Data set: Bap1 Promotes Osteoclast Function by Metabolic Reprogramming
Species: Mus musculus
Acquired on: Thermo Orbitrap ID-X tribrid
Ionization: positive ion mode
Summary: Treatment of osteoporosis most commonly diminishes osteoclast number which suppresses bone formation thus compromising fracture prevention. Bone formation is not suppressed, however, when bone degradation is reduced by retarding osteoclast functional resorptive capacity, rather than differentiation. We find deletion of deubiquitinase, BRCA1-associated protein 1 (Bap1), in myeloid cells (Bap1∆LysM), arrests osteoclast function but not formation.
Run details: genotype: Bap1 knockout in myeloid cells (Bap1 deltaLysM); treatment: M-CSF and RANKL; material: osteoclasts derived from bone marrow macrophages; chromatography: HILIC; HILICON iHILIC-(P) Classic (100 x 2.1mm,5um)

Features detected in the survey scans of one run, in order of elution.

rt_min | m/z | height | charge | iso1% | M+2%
0.17 | 137.082 | 7.4e4 | - | - | -
0.17 | 109.076 | 4.7e4 | - | - | -
0.17 | 140.082 | 4.1e4 | - | - | -
0.17 | 161.082 | 2.5e4 | - | - | -
0.17 | 84.081 | 2.1e4 | - | - | -
0.17 | 136.076 | 1.9e4 | - | - | -
0.17 | 127.087 | 1.7e4 | - | - | -
0.17 | 167.093 | 9.9e3 | - | - | -
0.17 | 158.081 | 7.2e3 | - | - | -
0.20 | 233.915 | 1.5e5 | - | - | -
0.20 | 100.076 | 4.9e4 | - | - | -
0.20 | 121.966 | 4.3e4 | - | - | -
0.20 | 122.071 | 4.0e4 | - | - | -
0.20 | 173.479 | 3.9e4 | - | - | -
0.20 | 131.118 | 3.9e4 | - | - | -
0.20 | 95.060 | 3.7e4 | - | - | -
0.20 | 110.071 | 3.0e4 | - | - | -
0.20 | 86.060 | 2.9e4 | - | - | -
0.20 | 118.086 | 2.9e4 | - | - | -
0.20 | 128.107 | 2.8e4 | - | - | -
0.20 | 111.055 | 2.7e4 | - | - | -
0.20 | 145.134 | 2.6e4 | - | - | -
0.20 | 239.139 | 2.6e4 | - | - | -
0.20 | 172.133 | 2.5e4 | - | - | -
0.20 | 112.087 | 2.4e4 | - | - | -
0.20 | 126.077 | 2.3e4 | - | - | -
0.20 | 86.096 | 2.3e4 | - | - | -
0.20 | 113.071 | 2.1e4 | - | - | -
0.20 | 113.107 | 2.0e4 | - | - | -
0.20 | 168.069 | 2.0e4 | - | - | -
0.20 | 126.066 | 2.0e4 | - | - | -
0.20 | 123.964 | 1.9e4 | - | - | -
0.20 | 157.134 | 1.8e4 | - | - | -
0.20 | 141.091 | 1.8e4 | - | - | -
0.20 | 110.060 | 1.8e4 | - | - | -
0.20 | 239.149 | 1.8e4 | - | - | -
0.20 | 166.086 | 1.8e4 | - | - | -
0.20 | 153.102 | 1.6e4 | - | - | -
0.20 | 109.101 | 1.5e4 | - | - | -
0.20 | 186.149 | 1.5e4 | - | - | -
